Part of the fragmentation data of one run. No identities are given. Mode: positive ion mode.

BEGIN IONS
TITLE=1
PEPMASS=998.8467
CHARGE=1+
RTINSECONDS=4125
184.0707 100
313.2694 83
746.4929 19
390.0286 16
265.2481 14
388.0260 14
109.1002 11
95.0840 11
324.0932 10
537.5217 9
END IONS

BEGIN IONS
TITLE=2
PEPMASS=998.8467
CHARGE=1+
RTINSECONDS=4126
537.5576 100
555.5818 41
313.3429 32
981.2229 28
427.3476 20
938.7122 15
980.2135 13
963.9116 12
739.6949 12
581.5526 10
END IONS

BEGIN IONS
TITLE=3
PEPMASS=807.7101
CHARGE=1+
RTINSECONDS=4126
184.0708 100
185.0743 28
186.0752 18
124.9982 5
END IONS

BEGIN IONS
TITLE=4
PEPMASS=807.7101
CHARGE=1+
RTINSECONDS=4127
537.6467 100
479.4847 76
790.0078 73
495.4570 64
683.6835 61
749.6444 54
728.6823 35
511.2887 34
577.7293 29
721.7759 29
END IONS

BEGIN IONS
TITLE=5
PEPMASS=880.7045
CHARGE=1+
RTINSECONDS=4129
184.0482 100
821.7404 59
820.7262 34
837.7295 7
819.9625 5
739.7488 4
END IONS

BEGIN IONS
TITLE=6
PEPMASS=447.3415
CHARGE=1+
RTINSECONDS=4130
289.0983 100
141.1720 48
307.1072 35
429.3981 12
99.0479 7
288.1708 7
148.9858 6
END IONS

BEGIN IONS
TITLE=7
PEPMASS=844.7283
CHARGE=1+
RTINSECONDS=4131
593.3685 100
785.6301 76
827.1246 70
502.6082 56
184.0879 55
720.5981 53
738.0789 48
199.2559 45
647.1538 38
591.3352 38
END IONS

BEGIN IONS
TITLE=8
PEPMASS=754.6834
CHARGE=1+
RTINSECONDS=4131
95.0844 100
109.0998 75
509.4495 42
123.1153 41
481.4184 39
495.4336 30
97.1000 25
137.1306 17
523.4648 16
111.1154 15
END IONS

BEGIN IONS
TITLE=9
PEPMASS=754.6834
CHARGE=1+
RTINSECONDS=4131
509.4994 100
481.4850 74
495.4949 73
523.5355 44
537.5419 43
467.4746 15
565.5475 13
736.7667 6
613.6166 5
551.5646 5
END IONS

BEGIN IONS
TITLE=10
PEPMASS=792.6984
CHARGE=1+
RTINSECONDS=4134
521.4956 100
495.5530 75
519.5355 66
493.4369 49
575.5050 48
733.6654 42
547.6235 37
603.6799 36
775.8824 32
523.5024 25
END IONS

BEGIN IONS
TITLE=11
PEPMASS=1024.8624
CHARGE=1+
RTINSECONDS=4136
563.5970 100
581.6130 68
1007.0336 60
1006.0377 41
964.8860 37
989.9746 27
427.4467 19
388.0956 19
577.5354 16
1008.1738 16
END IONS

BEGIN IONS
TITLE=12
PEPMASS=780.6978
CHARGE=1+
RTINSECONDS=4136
184.0707 100
146.9797 48
95.0843 30
481.4185 30
521.4488 29
509.4515 27
535.4654 25
597.4729 22
507.4343 17
109.0999 17
END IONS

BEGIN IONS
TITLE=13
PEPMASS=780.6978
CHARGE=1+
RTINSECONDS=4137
535.6286 100
721.6301 92
762.8673 80
509.4906 52
549.4185 50
563.5999 45
507.6605 45
738.6606 41
516.7744 38
554.8512 34
END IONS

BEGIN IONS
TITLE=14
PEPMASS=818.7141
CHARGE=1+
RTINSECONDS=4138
801.8264 100
573.5004 69
521.4933 67
547.5909 64
545.4712 31
601.4938 28
523.5950 28
519.4844 26
783.8196 24
549.5162 24
END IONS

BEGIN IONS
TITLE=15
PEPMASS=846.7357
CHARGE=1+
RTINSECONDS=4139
184.0706 100
549.4708 15
548.4676 13
95.0843 9
601.5010 7
547.4611 7
185.0742 6
575.4866 6
109.0997 6
574.4824 5
END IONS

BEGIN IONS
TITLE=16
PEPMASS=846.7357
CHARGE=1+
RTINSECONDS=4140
829.8411 100
594.3969 42
595.2689 27
787.6322 25
593.7347 24
828.7302 23
811.9043 23
575.5319 23
184.0906 17
600.6342 15
END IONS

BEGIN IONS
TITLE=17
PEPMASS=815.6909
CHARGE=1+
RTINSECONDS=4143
799.7640 100
573.5522 31
757.4557 23
575.7123 19
601.7120 18
803.0464 17
184.0499 16
669.8699 16
781.0668 15
479.6510 14
END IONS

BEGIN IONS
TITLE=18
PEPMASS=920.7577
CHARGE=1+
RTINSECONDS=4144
861.6960 100
903.7932 93
599.5658 72
601.6233 33
623.5242 19
621.6970 15
737.7285 14
625.6387 9
573.5369 8
903.0679 7
END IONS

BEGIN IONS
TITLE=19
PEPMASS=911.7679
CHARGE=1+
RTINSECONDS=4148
184.0707 100
911.7784 24
185.0744 12
767.5824 4
END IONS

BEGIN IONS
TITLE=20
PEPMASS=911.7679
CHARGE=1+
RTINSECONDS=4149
893.1207 100
852.7577 48
894.3303 40
506.3981 31
655.6232 30
878.0837 29
851.9330 27
699.1821 22
853.8311 21
658.5276 20
END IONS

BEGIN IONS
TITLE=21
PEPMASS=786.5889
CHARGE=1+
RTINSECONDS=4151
502.5809 100
768.5208 95
184.0565 59
750.9058 58
769.7856 54
613.7081 51
769.1342 44
575.5148 43
203.1190 43
534.3541 41
END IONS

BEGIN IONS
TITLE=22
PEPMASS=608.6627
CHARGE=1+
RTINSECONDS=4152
552.3625 100
551.4073 8
496.3939 6
END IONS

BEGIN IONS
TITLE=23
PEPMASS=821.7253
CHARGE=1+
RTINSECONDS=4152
509.4925 100
537.5466 81
549.6222 56
697.6847 54
804.8123 37
522.6333 32
762.5210 27
576.5089 25
723.6184 23
521.5399 19
END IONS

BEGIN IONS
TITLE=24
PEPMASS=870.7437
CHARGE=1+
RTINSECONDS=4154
853.8383 100
490.2595 17
573.6251 16
184.0351 14
599.6070 14
575.6335 13
263.1912 10
597.7686 9
811.5205 8
523.6851 7
END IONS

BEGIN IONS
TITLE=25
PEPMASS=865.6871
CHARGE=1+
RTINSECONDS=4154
865.6852 100
197.0778 76
198.0813 30
199.0830 5
834.6680 4
109.0996 4
95.0843 3
END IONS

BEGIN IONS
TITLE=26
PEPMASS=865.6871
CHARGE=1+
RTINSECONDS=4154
806.7932 100
197.0945 55
198.0401 34
847.7563 31
833.7150 31
510.5296 15
667.7744 15
489.5121 14
783.1133 14
769.7417 14
END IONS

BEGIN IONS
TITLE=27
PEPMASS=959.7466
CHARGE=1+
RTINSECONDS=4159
574.5289 100
942.2755 88
575.5465 69
901.6888 45
674.9716 37
673.7312 36
941.2141 33
309.2880 30
492.3754 25
548.4746 24
END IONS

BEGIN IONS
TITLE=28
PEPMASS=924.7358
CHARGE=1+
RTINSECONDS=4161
184.0705 100
END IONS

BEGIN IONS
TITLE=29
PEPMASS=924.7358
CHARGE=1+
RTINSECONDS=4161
907.8397 100
577.6588 52
597.5721 43
865.7209 36
627.6318 31
907.0568 31
626.6963 27
737.6453 24
603.7002 23
467.4471 17
END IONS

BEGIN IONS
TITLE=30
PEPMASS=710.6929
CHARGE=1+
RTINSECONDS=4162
693.7468 100
675.7683 69
692.8096 17
END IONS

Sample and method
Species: Homo sapiens
Acquired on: LTQ Orbitrap Velos
Method: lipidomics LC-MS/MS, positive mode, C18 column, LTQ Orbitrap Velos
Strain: Calu-3
Extract: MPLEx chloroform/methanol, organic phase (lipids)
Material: cultured lung cells, lipid extract
Time: 7 h
Treatment: pandemic H1N1 influenza virus (Cal04)
Title: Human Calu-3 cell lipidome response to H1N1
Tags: omics, lipidomics, H7N9
MassIVE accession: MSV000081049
